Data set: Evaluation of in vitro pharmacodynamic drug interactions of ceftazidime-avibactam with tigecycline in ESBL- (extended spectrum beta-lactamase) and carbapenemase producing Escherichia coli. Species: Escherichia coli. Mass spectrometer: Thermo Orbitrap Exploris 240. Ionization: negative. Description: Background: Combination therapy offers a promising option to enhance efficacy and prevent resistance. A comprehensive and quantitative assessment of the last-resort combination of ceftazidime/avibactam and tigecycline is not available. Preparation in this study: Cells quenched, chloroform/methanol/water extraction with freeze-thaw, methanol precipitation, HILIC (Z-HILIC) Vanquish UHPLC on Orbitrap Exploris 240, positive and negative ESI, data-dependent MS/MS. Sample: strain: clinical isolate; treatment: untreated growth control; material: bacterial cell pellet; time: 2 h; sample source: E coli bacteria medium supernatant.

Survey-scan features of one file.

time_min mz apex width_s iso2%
1.47 291.2001 1.3e6 11 5
1.47 99.0201 1.1e6 5 -
1.47 65.9986 8.7e5 5 -
1.47 587.3592 6.7e5 2 -
1.47 220.1465 6.1e5 4 -
1.47 329.1529 4.5e5 4 -
1.47 467.1415 4.4e5 4 -
1.47 137.0358 2.1e5 10 -
1.47 431.2113 2.1e5 4 -
1.47 356.1722 1.9e5 3 -
1.47 97.0044 1.6e5 4 -
1.47 331.1500 1.6e5 4 -
1.47 299.2593 1.5e5 13 -
1.47 98.0361 1.2e5 15 -
1.47 223.0285 1.2e5 23 -
1.47 389.1646 1.0e5 4 -
1.48 277.1845 1.2e6 9 -
1.48 375.1796 2.8e5 4 -
1.48 271.2281 2.7e5 10 -
1.48 191.1079 2.1e5 4 -
1.48 694.4868 1.5e5 16 -
1.48 179.0576 9.4e4 15 -
1.49 687.9800 3.0e5 21 -
1.49 341.2701 1.1e5 4 -
1.49 140.0467 9.7e4 4 -
1.49 699.4786 9.3e4 16 -
1.50 129.0923 2.2e6 4 -
1.50 309.1708 2.1e6 5 -
1.50 90.0098 9.1e5 5 -
1.50 108.0204 7.2e5 5 -
1.50 66.0179 4.1e5 10 -
1.50 117.0208 2.6e5 7 -
1.50 148.0631 2.4e5 7 -
1.50 120.0205 2.3e5 6 -
1.50 199.1341 1.9e5 5 -
1.50 135.0201 1.6e5 11 -
1.50 114.9342 1.6e5 21 -
1.50 156.0015 1.2e5 23 -
1.50 132.0205 1.1e5 7 -
1.50 165.0412 1.1e5 21 -
1.50 680.4707 9.6e4 18 -
1.50 114.0197 7.9e4 7 -
1.51 145.0521 2.3e6 3 -
1.51 92.0255 1.7e6 6 -
1.51 91.0303 1.5e6 3 -
1.51 133.0521 1.2e6 3 -
1.51 131.0365 1.2e6 3 -
1.51 132.0569 8.8e5 3 -
1.51 130.0412 8.8e5 3 -
1.51 67.0302 8.3e5 6 -
1.51 122.0361 7.6e5 6 -
1.51 147.0678 7.5e5 3 -
1.51 82.0411 7.0e5 7 -
1.51 311.1866 4.1e5 4 -
1.51 116.0256 4.0e5 3 -
1.51 105.0460 4.0e5 4 -
1.51 134.0599 3.4e5 4 -
1.51 123.0565 3.3e5 3 -
1.51 110.0361 3.2e5 6 -
1.51 84.0285 2.9e5 7 -
1.51 138.0674 2.8e5 3 -
1.51 144.0569 2.8e5 4 -
1.51 149.0470 2.7e5 19 -
1.51 160.0631 2.4e5 3 -
1.51 266.1160 2.2e5 8 -
1.51 135.0678 2.2e5 4 -
1.51 108.0568 2.1e5 14 -
1.51 146.0725 2.1e5 16 -
1.51 119.0364 1.9e5 13 -
1.51 96.0092 1.7e5 19 -
1.51 86.0248 1.6e5 19 -
1.51 85.0044 1.4e5 16 -
1.51 64.0068 1.3e5 8 -
1.51 142.0412 1.3e5 16 -
1.51 707.9958 1.2e5 19 -
1.51 152.0467 9.6e4 8 -
1.51 295.1376 9.0e4 6 -
1.51 64.0193 8.3e4 8 -
1.51 137.0470 8.1e4 7 -
1.52 243.1967 2.9e5 4 -
1.52 277.0094 1.1e5 9 -
1.52 191.0576 9.7e4 15 -
1.52 257.2123 9.5e4 9 -
1.53 170.0474 3.3e5 8 -
1.53 83.0579 2.3e5 6 -
1.53 174.0423 1.3e5 15 -
1.53 185.0470 1.2e5 9 -
1.53 227.0689 1.1e5 15 -
1.53 313.2387 1.1e5 9 -
1.53 270.2076 9.9e4 2 -
1.53 177.0420 9.7e4 16 -
1.53 268.0954 8.9e4 5 -
1.54 249.1134 1.5e6 5 -
1.54 700.9882 2.9e5 21 -
1.54 195.1392 1.9e5 6 -
1.54 87.0088 1.7e5 23 -
1.54 229.1810 1.6e5 7 -
1.54 293.1718 1.4e5 4 -
1.54 744.5531 1.1e5 5 -
1.54 281.1430 8.9e4 7 -
1.54 241.1810 8.2e4 5 -
1.55 239.1290 8.6e5 3 -
1.55 117.9288 3.3e5 21 -
1.55 141.0923 2.0e5 3 -
1.55 295.1551 1.4e5 6 -
1.55 253.1208 1.0e5 8 -
1.55 84.6157 9.6e4 2 -
1.55 199.0820 7.8e4 6 -
1.56 66.0098 1.6e6 4 -
1.56 236.0964 6.5e5 4 -
1.56 210.0787 3.6e5 8 -
1.56 93.0095 3.2e5 5 -
1.56 135.0314 1.5e5 10 -
1.56 771.5175 1.4e5 3 -
1.56 247.1374 1.4e5 2 -
1.56 94.0048 1.4e5 7 -
1.56 305.1270 1.3e5 8 -
1.56 112.0154 1.2e5 2 -
1.56 186.0423 1.2e5 13 -
1.56 195.0677 1.2e5 8 -
1.56 199.0625 1.1e5 7 -
1.56 173.0582 1.1e5 9 -
1.56 119.0252 9.6e4 7 -
1.56 257.1159 9.5e4 5 -
1.57 705.4708 1.4e6 4 -
1.57 255.1239 1.4e6 4 -
1.57 731.4863 1.1e6 4 -
1.57 83.0584 1.1e6 3 -
1.57 717.4710 1.1e6 4 -
1.57 69.0095 9.9e5 4 -
1.57 787.5487 8.9e5 4 15
1.57 79.9438 5.7e5 3 -
1.57 81.5011 3.3e5 3 -
1.57 83.1699 3.0e5 4 -
1.57 665.4399 2.5e5 3 -
1.57 279.1602 2.4e5 4 -
1.57 85.9491 2.1e5 2 -
1.57 355.1953 1.8e5 4 -
1.57 82.8345 1.7e5 2 -
1.57 81.6126 1.0e5 2 -
1.58 115.0766 2.3e6 4 -
1.58 209.1548 1.8e6 4 -
1.58 200.9995 1.7e6 3 -
1.58 691.4549 1.5e6 4 -
1.58 90.0098 1.1e6 3 -
1.58 707.4865 1.1e6 4 -
1.58 131.0365 8.7e5 4 -
1.58 99.0201 7.6e5 3 -
1.58 108.0204 7.1e5 3 -
1.58 202.9966 5.4e5 3 -
1.58 845.6575 4.9e5 3 -
1.58 79.0302 4.1e5 13 -
1.58 273.1345 4.0e5 3 -
1.58 104.0255 3.4e5 3 -
1.58 277.1446 2.9e5 6 -
1.58 679.4547 2.7e5 3 -
1.58 327.1638 2.5e5 2 -
1.58 205.1599 2.0e5 27 -
1.58 239.9702 1.6e5 19 -
1.58 349.1331 1.3e5 3 -
1.58 182.9888 1.1e5 27 -
1.59 112.9857 2.3e6 3 -
1.59 730.5394 2.2e6 3 14
1.59 269.1395 1.5e6 3 -
1.59 101.0245 1.4e6 3 -
1.59 700.4909 1.3e6 3 -
1.59 459.2059 1.2e6 3 -
1.59 690.5074 1.2e6 4 -
1.59 313.0357 1.1e6 3 -
1.59 215.0055 7.5e5 3 -
1.59 185.1185 4.6e5 7 -
1.59 257.1397 4.3e5 3 -
1.59 79.6146 4.3e5 2 -
1.59 756.5538 3.8e5 3 -
1.59 285.1344 3.7e5 3 -
1.59 201.1498 3.4e5 3 -
1.59 267.0907 3.3e5 3 -
1.59 211.1341 2.8e5 4 -
1.59 241.1447 2.8e5 11 -
1.59 325.1662 2.7e5 3 -
1.59 203.9396 2.3e5 27 -
1.59 673.9643 2.2e5 16 -
1.59 183.1392 1.8e5 4 -
1.59 243.1239 1.7e5 3 -
1.59 213.1498 1.7e5 13 -
1.59 103.9568 1.6e5 3 -
1.59 245.1396 1.5e5 4 -
1.59 292.1319 1.5e5 6 -
1.59 243.1603 1.3e5 4 -
1.59 784.5107 1.0e5 3 -
1.60 478.2942 2.1e6 3 -
1.60 660.4607 2.0e6 3 -
1.60 85.0295 1.9e6 3 -
1.60 181.0178 1.8e6 3 -
1.60 173.1184 1.7e6 3 -
1.60 674.4759 1.4e6 3 -
1.60 464.2785 1.4e6 4 -
1.60 194.9739 1.3e6 3 -
1.60 114.9364 1.3e6 3 -
1.60 163.0766 1.3e6 3 -
1.60 123.9022 1.2e6 3 -
1.60 251.0593 1.2e6 3 -
1.60 266.0745 1.0e6 3 -
1.60 686.4759 9.1e5 3 -
1.60 676.4925 8.6e5 3 -
1.60 187.1341 8.3e5 3 -
1.60 200.0936 8.0e5 5 -
1.60 157.0872 7.9e5 3 -
1.60 196.9720 7.5e5 3 -
1.60 147.9467 7.4e5 3 -
1.60 216.9944 7.2e5 3 -
1.60 212.8348 6.5e5 3 -
1.60 197.0820 6.4e5 2 -
1.60 371.1173 6.2e5 2 -
1.60 214.8330 6.2e5 3 -
1.60 227.1290 6.1e5 3 -
1.60 207.0122 5.9e5 3 -
1.60 510.2922 5.8e5 2 -
1.60 116.9346 5.7e5 4 -
1.60 241.0306 4.9e5 2 -
1.60 167.0385 4.9e5 3 -
1.60 228.1606 4.9e5 2 -
1.60 183.1028 4.8e5 3 -
1.60 125.9004 4.4e5 3 -
1.60 71.0139 4.1e5 3 -
1.60 159.1028 4.1e5 4 -
1.60 227.0928 3.8e5 3 -
1.60 169.0871 3.7e5 3 -
1.60 179.0384 3.5e5 3 -
1.60 125.8992 3.2e5 4 -
1.60 213.1134 3.1e5 3 -
1.60 149.9449 3.0e5 3 -
1.60 155.0715 2.8e5 2 -
1.60 143.0715 2.8e5 6 -
1.60 215.1290 2.4e5 3 -
1.60 169.0984 2.4e5 2 -
1.60 229.1446 2.3e5 5 -
1.60 239.0597 2.3e5 3 -
1.60 225.1497 2.3e5 3 -
1.60 321.1016 1.9e5 2 -
1.60 187.0977 1.7e5 4 -
1.60 324.1122 1.6e5 3 -
1.60 127.8975 1.5e5 4 -
1.60 176.0579 1.4e5 19 -
1.60 127.0766 1.4e5 4 -
1.60 329.2336 1.3e5 4 -
1.61 450.2630 1.9e6 4 -
1.61 101.0609 1.7e6 23 -
1.61 223.7985 1.0e6 3 -
1.61 452.2786 8.8e5 5 -
1.61 221.8006 8.2e5 3 -
1.61 87.0452 5.3e5 16 -
1.61 225.7960 4.9e5 3 -
1.61 227.7938 1.4e5 2 -
1.62 241.0831 1.8e6 4 -
1.62 277.0597 7.9e5 3 -
1.62 134.8948 4.5e5 28 -
1.62 301.1042 3.7e5 3 -
1.62 304.0787 3.2e5 2 -
1.62 136.8918 1.8e5 8 -
1.62 136.8633 1.7e5 8 -
1.65 132.0569 6.2e5 2 -
1.65 107.0445 4.4e5 2 -
1.65 130.0412 4.0e5 2 -
1.65 129.0195 2.3e5 6 -
1.65 150.0674 1.9e5 2 -
1.65 173.0835 1.4e5 5 -
1.66 249.1358 9.4e5 3 -
1.66 163.9084 1.4e5 4 -
1.66 585.3433 1.0e5 28 -
1.66 199.0072 9.1e4 3 -
1.67 93.0347 1.5e5 6 -
1.68 61.9884 1.8e6 2 -
1.68 196.0712 1.5e5 4 -
1.69 169.8337 9.4e5 4 -
1.69 186.1137 3.0e5 6 -
1.69 136.8633 2.3e5 3 -
1.69 133.0521 2.1e5 3 -
1.70 163.0403 1.3e6 4 -
1.70 91.0554 2.6e5 4 -
1.70 90.0098 1.3e5 4 -
1.70 112.0170 1.1e5 2 -
1.71 245.0293 1.9e5 2 -
1.72 208.9186 1.2e5 4 -
1.72 153.0229 1.2e5 3 -
1.72 193.0232 1.0e5 3 -
1.72 160.9357 8.4e4 33 -
1.74 61.0181 2.3e6 9 -
1.75 163.0840 9.4e4 4 -
1.77 180.0338 2.1e5 4 -
1.79 315.0949 2.9e5 6 -
1.79 136.8633 2.7e5 6 -
1.79 157.8725 1.4e5 4 -
1.80 155.8743 5.2e5 3 -
1.80 157.8712 1.1e5 3 -
1.80 159.8696 9.5e4 2 -
1.81 61.0181 2.1e6 11 -
1.81 181.0178 1.6e5 4 -
1.81 121.0296 1.3e5 41 -
1.83 233.1046 9.7e4 5 -
1.84 253.2174 4.9e5 120 -
1.85 65.0146 1.8e6 7 -
1.85 109.0408 4.7e5 3 -
1.85 107.0445 2.8e5 3 -
1.85 107.0364 2.8e5 3 -
1.85 132.0569 2.8e5 3 -
1.85 145.0522 2.6e5 3 -
1.85 130.0412 1.8e5 3 -
1.85 120.0569 1.7e5 3 -
1.85 186.0788 1.6e5 3 -
1.85 159.0679 1.5e5 3 -
1.85 148.0518 1.4e5 3 -
1.85 118.0412 1.4e5 6 -
1.85 131.0365 1.4e5 3 -
1.85 123.0565 1.3e5 3 -
1.85 133.0521 1.2e5 3 -
1.85 105.0459 1.1e5 3 -
1.85 147.0678 1.1e5 3 -
1.85 173.0835 9.0e4 3 -
1.85 136.0518 8.9e4 6 -
1.85 150.0675 8.8e4 3 -
1.85 134.0361 8.5e4 3 -
1.85 172.0631 8.4e4 10 -
1.85 122.0361 8.3e4 3 -
1.86 171.0123 7.4e5 4 5
1.86 271.1664 1.5e5 6 -
1.86 182.9218 8.3e4 12 -
1.88 263.0441 1.6e5 4 -
1.89 132.8680 1.4e6 39 -
1.89 141.0171 1.1e6 20 -
1.89 134.8650 7.2e5 122 -
1.89 136.8633 3.5e5 6 -
1.90 203.0351 6.1e5 4 -
1.90 202.0271 1.5e5 4 -
1.90 100.9337 1.5e5 8 -
1.90 130.9443 1.2e5 7 -
1.91 208.9348 2.2e5 34 -
1.91 203.9397 2.0e5 33 -
1.92 232.9248 1.2e5 60 -
1.92 210.9318 8.5e4 36 -
1.93 61.0182 2.0e6 4 -
1.93 83.0251 1.6e6 7 -
1.93 65.9986 1.4e5 3 -
1.93 254.2208 9.6e4 59 -
1.95 136.8634 3.1e5 13 -
1.95 342.2402 1.9e5 6 -
1.96 167.8369 1.2e6 38 -
1.96 378.2172 1.3e5 7 -
1.96 329.1528 1.2e5 36 -
1.96 286.9121 8.4e4 34 -
1.96 405.2361 8.3e4 8 -
1.97 168.8364 2.5e5 31 -
1.97 182.9217 1.3e5 20 -
1.98 156.9910 2.9e5 29 -
1.98 194.9739 1.6e5 4 -
2.00 65.0146 1.2e6 17 -
2.00 107.0364 3.3e5 3 -
2.00 145.0522 2.7e5 2 -
2.00 107.0445 2.6e5 3 -
2.00 132.0569 2.2e5 4 -
2.00 131.0365 1.9e5 3 -
2.00 130.0412 1.9e5 3 -
2.00 157.0522 1.4e5 4 -
2.00 148.0518 1.2e5 4 -
2.00 110.0361 1.2e5 4 -
2.00 122.0361 1.1e5 4 -
2.00 105.0459 9.3e4 5 -
2.03 170.8334 3.5e5 31 -
2.04 171.8319 4.8e5 39 -
2.05 171.0679 2.3e5 4 -
2.05 186.0787 1.6e5 4 -
2.05 157.0523 1.5e5 4 -
2.05 198.0787 1.2e5 3 -
2.05 159.0679 1.0e5 6 -
2.05 173.0835 8.1e4 3 -
2.09 173.8293 1.6e5 41 -
2.09 383.0982 8.4e4 6 -
2.10 169.8339 1.2e6 36 -
2.10 194.8558 1.7e5 25 -
2.10 196.8531 9.8e4 31 -
2.10 347.1214 8.7e4 5 -
2.12 410.1172 1.3e5 5 -
2.13 61.0181 2.1e6 7 -
2.13 180.9237 2.7e5 54 -
2.13 121.0296 1.2e5 9 -
2.13 376.1651 1.2e5 28 -
2.14 83.0251 9.7e5 10 -
2.14 172.8302 1.8e5 31 -
2.15 143.0715 2.0e5 9 -
2.16 124.9915 8.4e5 4 -
2.16 417.1997 1.2e5 7 -
2.17 403.1841 1.4e5 37 -
2.17 354.2039 1.0e5 7 -
2.17 390.1807 8.6e4 8 31
2.19 145.0521 1.9e5 6 -
2.19 148.0518 1.0e5 6 -
2.19 150.0674 8.0e4 5 -
2.20 165.0228 2.1e5 7 -
2.21 157.0522 1.5e5 5 -
2.21 186.0787 1.3e5 6 -
